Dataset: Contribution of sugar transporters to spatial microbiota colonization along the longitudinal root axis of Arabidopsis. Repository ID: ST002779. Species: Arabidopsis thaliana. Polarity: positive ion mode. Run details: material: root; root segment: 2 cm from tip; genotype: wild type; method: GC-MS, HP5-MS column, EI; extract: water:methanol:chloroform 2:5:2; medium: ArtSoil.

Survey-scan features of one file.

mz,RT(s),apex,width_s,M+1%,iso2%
133.041,492,2.1e3,2,-,-
133.045,493,2.5e3,4,-,-
71.088,494,4.0e3,2,-,-
85.105,494,2.1e3,2,-,-
118.054,494,2.0e3,6,-,-
217.083,495,7.0e3,1,-,-
133.043,495,2.0e3,2,-,-
190.181,497,1.4e4,1,16,-
91.058,497,8.7e3,1,8,-
64.031,497,4.7e3,2,-,-
115.060,497,4.6e3,1,-,-
117.075,497,4.1e3,1,-,-
65.042,497,4.1e3,2,-,-
119.091,497,3.8e3,1,11,-
105.074,497,3.3e3,1,-,-
66.047,497,2.3e3,1,-,-
129.076,497,2.2e3,1,-,-
128.067,497,2.1e3,1,-,-
132.042,498,1.8e3,2,-,-
132.089,499,1.2e4,2,-,-
144.055,499,2.3e3,2,-,-
85.105,499,7.0e3,2,10,-
71.088,499,6.7e3,2,11,-
67.057,500,2.9e3,2,-,-
70.080,500,2.3e3,2,-,-
129.043,500,7.3e3,1,-,-
131.048,500,1.2e4,1,-,-
135.052,500,1.9e3,16,-,-
228.077,502,9.3e3,1,-,-
132.042,502,1.9e3,3,-,-
131.091,503,7.3e3,1,-,-
186.103,503,2.2e3,2,20,-
143.095,505,1.9e3,2,-,-
132.047,506,2.0e3,3,-,-
103.009,506,2.0e3,4,-,-
133.051,506,4.2e3,2,-,-
100.062,506,7.0e3,2,-,-
86.046,507,7.5e3,2,-,-
259.092,507,4.1e3,1,-,-
189.108,507,1.9e3,1,-,-
180.056,507,2.2e3,2,-,-
158.143,510,1.0e4,1,13,5
85.105,511,1.3e4,1,9,-
69.072,511,5.5e3,2,-,-
70.081,511,5.3e3,2,-,-
83.089,511,2.9e3,2,-,-
99.121,511,2.7e3,1,-,-
84.096,511,3.2e3,2,-,-
373.109,512,1.4e4,1,33,23
159.073,512,1.2e4,1,19,28
165.056,512,8.2e3,1,-,-
304.874,512,5.5e3,1,-,-
128.072,512,4.6e3,1,-,-
164.070,512,3.9e3,1,-,-
263.144,512,3.7e3,2,-,-
102.046,512,3.2e3,1,-,-
162.062,512,3.1e3,1,-,-
158.983,512,2.4e3,1,-,-
86.047,512,2.1e3,2,-,-
88.053,512,2.1e3,2,-,-
70.027,512,1.4e4,1,-,-
318.108,512,1.4e4,2,-,-
85.051,512,1.3e4,1,-,-
223.089,512,1.3e4,1,-,-
87.066,512,1.2e4,1,-,-
145.057,512,1.2e4,1,-,-
88.957,512,1.2e4,1,-,-
181.966,512,1.1e4,1,-,-
60.034,512,1.1e4,2,-,-
113.038,512,1.1e4,1,15,-
196.007,512,1.1e4,1,-,-
239.079,512,1.1e4,1,-,-
116.069,512,1.0e4,1,-,-
177.995,512,9.0e3,1,-,-
229.044,512,8.9e3,1,-,-
91.057,512,8.3e3,1,-,-
103.976,512,8.1e3,1,-,-
175.990,512,7.0e3,1,-,-
90.947,512,7.0e3,1,-,-
179.982,512,6.8e3,1,-,-
287.054,512,6.3e3,1,-,-
165.976,512,6.1e3,1,-,-
101.000,512,5.7e3,1,-,-
163.979,512,5.5e3,1,-,-
138.991,512,5.5e3,2,-,-
174.097,512,5.4e3,1,-,-
102.000,512,5.0e3,2,-,-
251.999,512,4.9e3,1,-,-
238.991,512,4.9e3,1,-,-
104.003,512,4.8e3,2,-,-
308.973,512,4.4e3,2,-,-
87.028,512,4.3e3,1,-,-
121.990,512,4.2e3,1,-,-
86.999,512,3.8e3,2,-,-
108.963,512,3.6e3,1,-,-
198.983,512,3.3e3,2,-,-
212.140,512,3.1e3,1,-,-
197.997,512,3.0e3,1,-,-
62.014,512,2.9e3,1,-,-
154.017,512,2.8e3,1,-,-
96.010,512,2.8e3,2,-,-
83.035,512,2.6e3,1,-,-
60.004,512,2.5e3,2,-,-
359.061,512,2.5e3,2,-,-
387.160,512,2.3e3,1,-,-
240.080,512,2.2e3,1,-,-
282.049,512,2.1e3,1,-,-
73.398,512,2.1e3,1,-,-
97.001,512,1.9e3,2,-,-
120.003,512,8.5e3,1,-,-
175.014,512,7.4e3,1,-,-
86.976,512,7.4e3,2,-,-
160.996,512,7.0e3,1,-,-
137.982,512,6.2e3,2,-,-
154.996,512,5.0e3,2,-,-
297.072,512,4.6e3,2,-,-
237.063,512,3.5e3,2,-,-
108.960,512,3.3e3,2,-,-
241.064,512,2.5e3,2,-,-
217.110,514,2.0e3,1,-,-
175.070,515,3.6e3,1,-,-
118.054,515,1.8e3,11,-,-
175.068,515,4.3e3,2,19,11
150.061,515,2.1e3,3,-,-
173.072,516,2.0e3,2,-,-
71.089,516,5.0e3,2,-,-
85.104,516,3.5e3,2,11,-
155.000,518,5.1e3,1,-,-
181.016,518,4.6e3,2,-,-
163.005,518,2.0e3,2,-,-
228.076,519,3.1e3,1,-,-
183.056,520,3.9e3,2,-,-
71.088,520,4.4e3,2,-,-
85.105,520,2.7e3,2,12,-
341.034,521,8.6e3,1,34,18
429.108,521,4.2e3,1,40,28
325.002,521,2.1e3,1,-,-
231.097,521,7.7e3,1,-,-
241.094,522,2.5e3,1,23,10
133.038,522,1.9e3,1,-,-
180.056,522,7.9e3,1,-,-
136.064,522,5.6e3,2,16,-
106.034,522,2.9e3,1,-,-
103.009,523,1.8e3,8,-,-
181.051,524,4.3e3,1,12,-
133.043,524,2.1e3,4,-,-
150.062,524,2.3e3,11,-,-
158.143,524,5.7e3,1,-,-
219.122,524,3.4e3,1,-,-
117.077,524,3.4e3,1,-,-
132.051,525,2.5e3,2,-,-
71.089,525,4.9e3,2,-,-
85.105,525,3.0e3,2,-,-
142.112,527,3.9e3,1,-,-
341.033,528,8.5e3,2,36,-
429.109,528,4.4e3,2,40,28
133.045,528,2.2e3,2,-,-
325.001,528,2.0e3,1,31,30
160.122,528,8.9e3,2,14,-
85.105,529,2.6e3,2,13,-
71.089,529,2.9e3,2,-,-
245.078,530,2.7e3,1,-,-
248.142,533,1.2e4,1,27,15
86.047,533,9.9e3,1,11,-
276.140,533,5.0e3,1,27,13
100.062,533,4.1e3,2,-,-
281.064,533,2.4e3,5,-,-
117.034,534,2.5e3,2,-,-
173.070,534,7.4e3,1,-,-
150.062,534,6.9e3,2,-,-
133.052,534,6.5e3,2,-,-
129.043,535,1.4e4,1,-,-
61.014,535,5.9e3,2,-,-
151.053,535,3.5e3,2,14,-
116.034,535,3.3e3,2,-,-
113.046,535,3.2e3,2,-,-
218.125,535,3.1e3,1,-,-
132.046,535,2.4e3,8,-,-
115.014,535,2.3e3,1,-,-
103.009,535,1.8e3,11,-,-
249.092,535,2.9e3,1,-,-
281.067,535,2.0e3,2,-,-
217.117,535,2.4e3,2,-,-
133.044,537,2.0e3,1,-,-
103.008,537,1.8e3,11,-,-
117.030,538,2.3e3,2,-,-
207.043,538,1.0e4,2,17,14
310.986,538,6.2e3,1,34,22
191.012,538,4.2e3,2,-,-
250.985,538,4.0e3,1,-,-
267.013,538,3.7e3,2,-,-
413.078,538,3.5e3,1,-,-
133.048,538,3.5e3,2,-,-
249.001,538,2.8e3,2,-,-
294.955,538,2.8e3,2,-,-
359.046,538,2.2e3,1,40,-
193.005,538,1.9e3,2,-,-
240.098,539,2.2e3,1,-,-
150.065,540,3.4e3,3,-,-
83.078,540,3.0e3,1,-,-
225.119,540,2.6e3,2,-,-
110.027,541,1.2e4,2,-,-
90.039,541,1.1e4,1,-,-
71.089,541,9.5e3,2,-,-
267.126,541,8.6e3,1,19,-
60.028,541,8.2e3,2,-,-
108.031,541,6.4e3,1,-,-
132.068,541,6.2e3,1,-,-
85.105,541,5.5e3,2,8,-
223.111,541,4.5e3,1,-,-
64.015,541,3.9e3,4,-,-
84.047,541,3.7e3,1,-,-
185.119,541,3.6e3,1,-,-
118.054,541,3.5e3,2,-,-
254.126,541,2.9e3,1,20,-
204.111,541,2.7e3,2,-,-
120.068,541,2.6e3,1,-,-
114.079,541,2.5e3,1,-,-
98.044,541,2.4e3,2,-,-
208.085,541,2.3e3,1,-,-
100.061,541,2.2e3,2,-,-
84.095,541,1.9e3,2,-,-
83.034,541,1.8e3,1,-,-
70.080,541,2.5e3,2,-,-
142.109,541,2.4e3,1,-,-
350.140,541,2.1e3,1,-,-
91.048,541,1.9e3,1,-,-
226.107,541,1.9e3,1,-,-
67.054,541,1.9e3,2,-,-
180.057,542,1.1e4,2,17,-
136.063,542,5.2e3,1,13,-
197.156,542,2.7e3,1,-,-
126.022,542,3.2e3,40,-,-
217.117,543,2.1e3,1,-,-
429.109,545,2.0e3,2,-,-
341.034,545,4.5e3,2,32,32
221.096,545,1.8e3,1,-,-
183.057,545,1.8e3,2,-,-
133.041,546,2.0e3,2,-,-
140.039,546,2.0e3,1,-,-
85.105,547,1.9e3,2,-,-
71.089,547,3.1e3,2,-,-
100.062,548,5.1e3,1,-,-
202.081,548,4.8e3,1,-,-
186.064,548,4.8e3,1,-,-
200.079,548,2.2e3,1,16,-
215.112,549,1.9e3,1,-,-
150.063,549,2.4e3,2,-,-
132.045,549,2.3e3,2,-,-
221.096,549,2.2e3,2,-,-
205.117,549,9.3e3,1,21,-
117.042,549,8.8e3,2,-,-
130.070,549,8.2e3,1,-,-
307.135,549,6.8e3,2,30,18
102.053,549,6.1e3,2,-,-
103.061,549,5.6e3,2,-,-
217.084,549,4.1e3,1,-,-
150.062,549,2.4e3,15,-,-
175.069,549,2.0e3,1,-,-
101.046,550,3.6e3,2,-,-
89.046,550,2.4e3,2,-,-
103.015,550,1.8e3,2,-,-
116.069,550,1.8e3,3,-,-
341.035,551,6.2e3,2,-,-
429.109,551,2.8e3,2,46,30
118.056,552,2.0e3,3,-,-
285.120,552,6.8e3,1,17,12
174.120,552,2.5e3,2,-,-
86.046,552,3.1e3,2,-,-
135.052,552,2.2e3,6,-,-
71.089,553,2.3e3,3,-,-
255.111,554,1.1e4,1,-,-
99.032,554,1.0e4,1,-,-
256.117,554,7.6e3,1,-,-
113.036,554,2.9e3,2,14,-
257.115,554,2.0e3,2,26,-
100.030,554,1.9e3,3,-,-
126.028,554,2.5e3,1,-,-
143.059,555,1.2e4,1,15,-
217.085,555,5.6e3,1,-,-
133.053,555,4.5e3,1,-,-
83.036,555,4.5e3,1,-,-
155.024,555,3.3e3,1,-,-
263.089,555,2.5e3,2,26,-
157.058,555,1.9e3,1,-,-
133.022,555,5.8e3,1,-,-
75.108,555,4.3e3,27,-,-
155.026,555,3.5e3,2,-,-
115.023,555,3.1e3,1,-,-
117.031,555,1.9e3,3,-,-
126.025,555,2.4e3,2,-,-
341.035,556,3.1e3,2,-,-
126.022,557,3.0e3,111,-,-
267.012,560,8.3e3,2,26,22
281.065,560,8.3e3,2,31,20
355.086,560,7.8e3,2,-,-
443.162,560,7.7e3,1,46,33
150.063,560,2.1e3,3,-,-
357.085,560,1.8e3,2,-,-
217.118,560,4.5e3,1,23,10
328.116,560,2.4e3,2,-,-
133.044,560,2.1e3,6,-,-
171.092,563,2.0e3,1,-,-
71.052,563,9.7e3,1,-,-
81.073,563,8.1e3,2,-,-
67.058,563,7.9e3,1,-,-
61.014,563,5.2e3,2,-,-
110.112,563,4.9e3,1,-,-
132.062,563,4.0e3,1,-,-
143.060,563,2.2e3,1,15,-
83.089,563,8.5e3,1,-,-
95.090,563,7.3e3,1,-,-
71.088,563,6.2e3,1,-,-
113.102,563,5.9e3,1,-,-
84.097,563,5.2e3,1,-,-
85.104,563,3.4e3,2,-,-
82.080,563,3.4e3,1,-,-
85.065,563,2.9e3,2,-,-
96.097,563,2.6e3,1,-,-
187.125,563,2.0e3,1,-,-
99.121,563,1.9e3,2,-,-
240.100,564,2.6e3,1,-,-
241.095,565,5.3e3,2,17,7
192.993,565,4.5e3,2,-,-
87.049,565,3.0e3,1,-,-
269.012,565,1.8e3,2,-,-
343.037,565,8.8e3,1,20,13
192.991,565,5.0e3,2,22,35
191.011,565,3.0e3,2,-,-
269.016,565,2.2e3,2,-,-
358.060,566,2.4e3,2,27,16
240.123,568,1.9e3,1,-,-
133.049,569,5.7e3,1,-,-
72.043,569,3.3e3,7,-,-
190.097,569,2.8e3,1,-,-
278.156,569,1.2e4,2,29,16
189.097,569,7.7e3,1,-,-
132.089,569,7.5e3,2,-,-
306.152,569,6.8e3,2,28,-
133.046,569,5.3e3,2,-,-
216.098,569,4.8e3,2,-,-
132.040,569,4.2e3,2,-,-
114.079,569,3.2e3,2,-,-
163.105,569,2.6e3,1,-,-
221.105,569,2.3e3,1,-,-
88.061,569,1.9e3,2,-,-
117.047,569,4.6e3,1,-,-
100.026,569,3.4e3,2,-,-
86.046,569,2.0e3,2,-,-
217.100,569,2.0e3,1,-,-
173.143,569,1.9e3,2,-,-
103.060,569,2.2e3,2,-,-
221.096,571,5.8e3,2,25,16
281.065,571,3.4e3,2,32,-
355.088,571,2.7e3,2,34,29
443.163,571,1.9e3,1,-,-
255.111,572,2.3e3,2,-,-
267.014,572,2.1e3,2,-,-
140.039,572,2.3e3,2,-,-
151.061,575,1.9e3,1,-,-
141.091,575,7.8e3,1,13,-
228.076,576,1.9e3,1,-,-
150.061,580,2.0e3,6,-,-
240.098,581,3.0e3,1,23,-
221.095,581,1.2e4,2,21,14
281.064,581,6.4e3,2,28,18
267.012,581,4.4e3,2,-,-
355.087,581,3.6e3,2,39,23
443.160,581,3.0e3,2,-,-
143.094,581,2.5e3,1,-,-
117.078,581,6.6e3,2,-,-
306.164,581,5.1e3,2,34,16
234.125,581,2.0e3,2,-,-
116.069,581,1.9e3,2,-,-
201.176,582,2.1e3,1,-,-
129.078,583,2.5e3,2,-,-
217.117,585,1.8e3,2,-,-
293.167,586,5.5e3,2,34,-
320.168,586,3.6e3,1,34,19
204.106,586,1.9e3,2,-,-
130.074,587,1.0e4,40,-,-
128.096,587,8.3e3,1,-,-
100.062,587,6.9e3,1,-,-
202.118,587,6.3e3,1,-,-
129.070,587,6.0e3,1,-,-
293.169,587,5.4e3,2,-,-
86.047,587,4.9e3,2,-,-
221.117,587,4.8e3,1,-,-
203.099,587,4.3e3,1,-,-
230.114,587,2.3e3,1,-,-
118.076,587,2.1e3,2,-,-
114.079,587,1.9e3,1,-,-
132.044,587,4.7e3,2,-,-
133.045,587,3.8e3,2,-,-
146.097,587,1.9e3,2,-,-
69.072,587,3.5e3,2,-,-
70.080,587,2.8e3,2,-,-
99.121,587,2.0e3,1,-,-
97.103,587,1.9e3,1,-,-
85.105,587,9.1e3,1,9,-
